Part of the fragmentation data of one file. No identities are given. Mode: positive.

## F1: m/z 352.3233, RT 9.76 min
335.298:999 317.291:802 335.295:590 95.085:482 109.070:455 265.220:382 335.289:351 307.299:328 335.301:324 335.292:312 121.106:305 352.327:266 156.115:262 105.074:243 109.101:235 123.123:231 229.199:231 299.274:228 336.300:216 109.104:212 226.226:208 179.144:204 95.088:197 335.307:197 123.119:193 318.296:193 336.306:174 265.258:166 167.109:162 336.364:162 123.117:150 280.240:147 194.119:139 318.212:112 289.288:85 285.262:50

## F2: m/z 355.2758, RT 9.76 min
339.288:999 286.160:966 127.007:768 319.227:724 169.065:714 315.233:681 112.958:669 339.268:263

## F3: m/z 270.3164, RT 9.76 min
270.319:999 270.317:255 100.115:23 186.228:14 186.226:10 184.206:10 102.130:10 186.224:8

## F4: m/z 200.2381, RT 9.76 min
200.241:999 200.238:300 116.144:124 116.146:72 117.149:13 158.195:11

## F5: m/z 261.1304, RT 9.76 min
261.133:999 261.131:278 243.088:135 197.917:131 123.109:121 130.910:98 158.930:47 117.115:17

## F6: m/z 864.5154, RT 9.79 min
105.072:999 864.525:564 133.089:420 101.060:293 373.210:223 106.074:199 121.069:192 101.069:180 513.268:170 173.123:146 478.284:144 177.110:142 265.166:115 847.497:115 115.079:110 847.516:108 743.447:67 355.207:65 133.016:58 101.001:26 862.519:26

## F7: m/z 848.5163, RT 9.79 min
105.072:999 848.528:402 133.087:279 269.154:214

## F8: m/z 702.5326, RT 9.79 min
702.532:999 133.089:723 463.342:275 133.085:272 503.317:261 504.314:235 116.151:224 472.204:206 118.097:195 221.142:162 503.289:44 686.511:44

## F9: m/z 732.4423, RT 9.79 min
105.072:999 732.453:937 732.448:808 732.444:704 732.440:609 105.070:501 133.089:253 715.424:126 131.087:119 611.353:117 627.411:115 715.429:115 402.261:112 611.357:101 612.362:100 103.076:99 394.766:96 715.437:96 399.269:95 131.071:94 464.990:93 614.412:92 426.775:90 715.420:86 332.889:85 507.299:85 730.495:85 209.121:82 226.119:81 332.223:80 121.068:79 460.055:79 109.076:78 353.737:78 177.117:77 376.937:74

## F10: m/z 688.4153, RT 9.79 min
105.072:999 105.070:751 688.421:490 688.417:389 688.425:189 567.335:186 671.391:153 672.436:142 133.091:121 492.717:117 133.089:110 671.404:107 567.332:100 463.267:98 463.277:88 133.087:81 127.114:80 399.196:79 147.082:77 131.071:75 688.409:75 482.364:70 671.396:70 179.110:69 223.113:58 527.111:58 131.073:57 106.075:56 222.144:55 226.135:54 672.395:54 671.400:52 373.216:50 107.077:48 433.253:47 219.128:46

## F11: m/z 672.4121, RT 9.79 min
133.087:999 438.539:630 105.074:607 383.262:566 158.096:538 379.239:524 138.097:520 341.726:506 406.653:465 100.077:447 177.113:438 420.290:433 124.080:429 525.527:424 101.061:415 506.652:410 508.004:410 294.707:370 369.218:370 103.078:365 109.078:356 149.102:333 304.684:333 640.901:319 344.897:306 131.073:301 326.216:292 235.166:274 368.262:269 655.380:269 407.246:265 117.091:246 373.216:242 127.077:237 473.300:237 537.348:237

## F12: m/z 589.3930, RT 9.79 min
589.392:999 589.399:819 263.168:743 207.103:711 589.396:657 163.078:498 264.168:462 177.129:447 589.388:390 264.173:307 121.068:296 263.165:285 137.137:278 153.087:270 207.101:267 163.080:252 111.044:249 164.079:238 359.167:238 207.105:231 122.071:209 263.170:202 335.055:195 422.217:188 177.127:173 542.206:173 177.117:170 553.319:170 475.234:166 475.241:166 495.087:162 476.227:159 549.079:159 587.383:155 208.114:151 264.166:151

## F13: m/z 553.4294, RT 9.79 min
371.228:999 371.231:423 371.234:241 372.230:215 371.237:150 372.233:113 133.089:103 133.087:101 177.132:93 341.250:93 134.090:90 327.199:84 177.113:78 123.117:77 131.069:75 372.236:72 435.255:70 258.177:61 137.048:57 372.239:57 397.294:57 265.176:55 307.174:54 150.987:52 265.166:52 327.205:51 373.231:51 506.342:50 327.202:49 497.055:49 446.200:48 373.234:47 534.330:44 488.171:41 518.163:37 507.146:30

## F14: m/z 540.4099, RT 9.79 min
341.183:999 103.041:926 341.186:638 540.415:593 103.039:586 540.408:425 540.411:380 103.042:354 103.044:270 133.089:239 341.180:214 341.192:204 295.174:164 103.073:152 115.041:152 342.188:152 163.100:145 342.182:143 341.201:138 499.358:138 134.112:128 523.377:123 155.993:119 131.073:111 237.126:109 133.087:102 334.167:93 523.374:81 525.382:74 186.094:71 313.052:69 342.191:66 390.236:66 145.090:59 177.115:54 324.176:52

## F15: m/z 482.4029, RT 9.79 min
283.179:999 283.176:376 482.402:108 482.409:89 465.385:80 482.406:78 177.115:72 133.089:71 465.378:62 465.382:41 131.076:37 284.182:35 107.075:25 265.166:22 177.117:21 177.110:21 284.185:20 284.177:19 265.171:18 178.119:18 134.090:17 239.150:17 301.191:17 133.105:17 466.381:15 466.384:15 284.179:15 133.087:15 365.178:12

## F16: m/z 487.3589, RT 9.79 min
487.361:999 487.365:749 487.354:235 487.358:178 472.341:40 471.332:37 119.085:36 154.125:33 435.120:31 407.243:26 99.082:25 295.266:23 147.080:22 447.192:22 353.315:19 445.156:16 472.348:14 321.252:10

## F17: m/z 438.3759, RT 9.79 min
239.150:999 239.152:945 240.155:270 239.147:208 133.087:204 133.089:171 239.155:162 421.350:74 177.113:64 240.153:53 240.160:41 241.155:38 151.098:36 321.147:36 151.096:33 151.100:32 276.126:32 287.259:32 131.069:27 422.356:26 420.319:25 422.360:24 422.376:23 238.962:21 240.128:19 239.208:17 234.084:16 438.377:16 422.382:15 239.028:13 239.035:12

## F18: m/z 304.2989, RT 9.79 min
304.303:999 304.301:620 304.298:289 212.240:141 212.238:89 213.245:89

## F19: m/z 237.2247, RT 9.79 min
237.223:999 237.226:768 237.221:356 97.066:266 237.228:245 111.081:126 95.050:120 135.120:104 126.100:86 124.078:82 125.100:80 119.062:79 119.088:77 109.101:67 109.103:65 153.130:59 164.077:59 125.098:57 111.079:47 163.147:47 97.065:42 111.083:21 111.116:16 109.065:12

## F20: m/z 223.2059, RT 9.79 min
223.208:999 223.205:708 153.128:527 105.070:522 125.098:346 179.180:340 163.149:329 110.076:324 125.096:318 153.130:280 134.997:176 195.117:170

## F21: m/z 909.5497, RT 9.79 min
105.070:999 133.089:526 909.558:342 909.549:287 209.123:145 225.127:142 118.059:135 121.068:129 101.061:120 428.265:117 177.115:112 131.089:101 329.197:97 309.194:96 373.222:96 658.373:76 907.539:67 105.040:64 891.533:55 707.328:44 907.591:18

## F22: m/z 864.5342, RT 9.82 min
105.072:999 105.070:853 864.525:682 864.530:631 864.539:596 105.074:446 101.060:426 864.534:406 133.087:295 105.065:188 133.089:183 106.079:171 102.071:151 177.115:148 175.104:143 585.309:137 165.092:132 862.510:132 397.250:123 131.073:118 639.369:118 173.123:117 514.267:117 528.226:117 101.061:108 148.088:105 355.242:105 133.091:103 713.393:103 133.083:102 657.368:90 864.544:87 131.087:85 847.511:85 585.317:80 845.483:80

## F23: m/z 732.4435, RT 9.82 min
105.072:999 732.448:368 732.444:282 732.453:255 133.087:249 732.436:173 106.075:169 314.213:157 450.791:138 611.361:128 715.420:108 133.091:103 257.170:100 132.092:95 103.071:94 527.333:94 133.092:85 352.243:82 612.369:80 177.115:73 612.362:63 716.422:59 177.113:58 131.089:53 611.388:53 463.267:49 715.429:46 113.065:44 101.061:37 337.222:31 508.311:29 716.426:29 717.433:26 521.312:25 253.151:24 133.021:18

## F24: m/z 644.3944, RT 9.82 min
105.070:999 105.072:535 105.074:426 644.402:333 419.241:314 627.371:291 265.853:285 644.398:270 105.067:259 644.390:253 627.367:245 219.144:223 329.194:198 133.089:188 121.068:183 644.394:183 235.156:164 194.136:150 436.073:145 419.248:143 427.787:143 627.359:137 183.127:135 221.175:135 315.183:129 315.186:126 124.084:124 147.101:118 177.115:118 121.069:116 283.165:112 627.363:112 429.122:110 627.399:110 106.075:107 134.093:103

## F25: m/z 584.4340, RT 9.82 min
584.438:999 103.039:685 385.211:340 385.204:256 385.217:192 330.135:187 103.041:155 503.048:144 545.139:141 526.100:132 385.214:128 339.204:110 509.045:109 525.092:109 191.094:107 177.129:102 386.275:100 525.154:94 479.093:93 432.195:85 493.061:85 542.209:84 569.438:39 263.073:37 530.425:37

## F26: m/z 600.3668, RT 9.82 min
105.072:999 105.070:800 375.215:610 105.069:426 375.221:407 479.280:354 600.369:306 105.074:264 375.218:245 479.284:240 376.210:205 106.075:181 118.126:179 152.150:170 106.072:162 353.220:155 480.319:149 583.350:146 480.284:138 583.346:133 248.063:129 133.087:127 271.156:122 582.072:122 600.373:122 121.064:118 583.338:114 583.361:114 129.051:105 479.287:105 513.336:103 558.999:96 584.354:94 540.059:92 507.260:90 538.099:68

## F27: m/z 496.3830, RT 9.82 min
297.162:999 103.041:961 103.039:810 297.159:764 133.089:517 297.154:418 496.386:383 481.379:328 251.147:232 298.173:226 423.364:226 335.168:218 196.123:215 103.042:212 103.044:209 455.180:206 181.125:203 251.154:195 481.383:186 120.927:183 477.169:177 191.094:168 147.065:145 415.119:142 455.177:142 280.150:136 393.235:102 119.073:81 439.115:73

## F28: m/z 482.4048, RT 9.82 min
283.179:999 482.409:125 133.089:99 284.182:77 465.388:52 284.177:49 240.153:27 466.371:24 177.117:23 221.135:22 107.071:18 265.166:18 115.058:18 151.098:12 467.405:11

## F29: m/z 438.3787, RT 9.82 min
239.150:999 239.152:628 239.147:307 133.087:162 240.155:159 133.089:131 438.383:67 177.113:65 133.085:46 240.153:42 161.119:40 421.360:39 177.115:39 131.073:38 133.076:36 421.350:36 177.117:29 195.126:29 241.158:26 221.142:26 422.353:25 133.091:23 134.092:22 422.360:22 241.163:18 241.155:16 421.366:16 239.208:15 151.100:14 134.066:11

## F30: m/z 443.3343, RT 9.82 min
443.337:999 443.340:441 443.334:244 427.167:14

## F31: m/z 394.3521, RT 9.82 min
195.126:999 195.124:930 195.122:259 195.128:174 133.089:89 196.130:73 133.087:73 177.115:67 151.100:53 133.085:43 196.127:38 177.106:32 169.053:29 151.096:29 133.091:28 196.134:28 311.187:27 197.133:23 134.090:22 197.129:22 377.327:21 311.184:20 125.135:19 115.965:16 107.072:15 378.331:15 377.333:13 99.118:12 196.026:12

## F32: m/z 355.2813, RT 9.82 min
355.284:999 355.281:789 355.278:127 245.224:44 177.127:30 337.181:26

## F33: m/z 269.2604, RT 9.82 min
186.224:999 186.228:623 269.263:349 102.128:347 114.130:203 100.112:124 102.093:51

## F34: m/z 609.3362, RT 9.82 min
609.339:999 392.747:557 457.300:557 133.089:546 267.182:531 507.111:489 414.273:458 102.063:427 177.115:427 548.353:359 476.993:323 609.342:317 523.309:260 397.250:125 121.066:120 328.956:78 414.389:52 423.308:52

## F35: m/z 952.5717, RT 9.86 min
133.089:999 952.582:715 105.070:695 105.072:545 177.115:537 133.091:450 133.087:407 199.138:387 226.133:371 175.095:340 868.498:332 132.090:312 936.555:292 157.104:284 101.063:280 105.069:276 727.146:276 177.113:272 132.073:245 727.436:233 177.119:221 831.486:209 131.080:201 952.572:182 723.040:154 950.651:134 415.232:118

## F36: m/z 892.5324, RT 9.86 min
133.089:999 105.072:833 892.544:701 892.534:642 147.084:226 107.079:179 105.077:174 131.087:161 163.078:161 175.097:149 890.651:144 143.110:139 281.143:134 890.566:126 739.440:121 855.267:104

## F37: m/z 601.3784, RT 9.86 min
105.070:999 105.072:813 479.284:328 479.287:293 479.280:259 479.277:255 375.215:200 583.338:198 138.146:182 375.224:182 583.357:168 263.168:162 415.258:146 105.067:133 587.307:129 105.104:121 495.337:121 376.226:115 480.284:115 416.263:111 121.068:109 477.293:105 524.245:105 347.087:103 375.218:101 351.260:99 375.221:95 271.159:89 583.342:71 585.428:69 106.074:59 480.288:45 559.268:44 480.281:40 486.287:28 519.891:26

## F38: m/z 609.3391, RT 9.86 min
609.346:999 609.339:761 609.342:465 609.335:421 227.147:167 446.774:157 133.087:105 184.121:105 297.192:78 581.096:50 574.381:15

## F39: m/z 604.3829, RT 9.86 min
604.387:999 177.129:584 263.165:377 531.299:208 263.170:204 207.103:182 207.108:180 475.231:143 121.066:141 163.078:120 133.085:70 263.157:57 131.089:55 122.069:53 336.720:48 532.298:48 475.255:47 533.308:45 264.168:44 561.348:44 208.107:43 588.349:38

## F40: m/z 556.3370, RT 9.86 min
105.072:999 105.070:920 106.074:257 331.196:211 331.190:176 227.127:155 435.259:140 435.255:138 227.130:135 105.074:131 106.075:129 436.255:112 371.228:100 436.258:100 435.252:97 436.271:91 133.091:87 537.257:85 165.096:83 332.197:83 436.262:80 331.199:79 433.257:77 228.129:75 435.265:74 556.342:72 332.217:71 481.351:71 554.435:64 497.097:62 434.234:61 539.424:60 345.158:59 435.262:59 479.087:59 371.237:58

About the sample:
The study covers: Penicillium atramentosum, Vibrio cholerae O1 biovar El Tor
MS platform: timsTOF fleX
Preparation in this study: LC-TIMS-MS/MS and MALDI-TIMS-qTOF imaging on a timsTOF fleX; samples at 1 mg/mL in methanol.
Study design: Raw timsTOF fleX data were converted to open formats (mzML, imzML) with the TIMSCONVERT workflow to preserve ion mobility data. Samples include extracts from Penicillium atramentosum and Vibrio cholerae, alongside a methanol solvent control.
Run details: method: timsTOF fleX
Study: TIMSCONVERT Raw Data LC-TIMS-MS/MS MALDI-TIMS-qTOF-DD MAALDI-TIMS-qTOF-IMS
Tags: timsconvert, penicillium, vibrio cholerae
MassIVE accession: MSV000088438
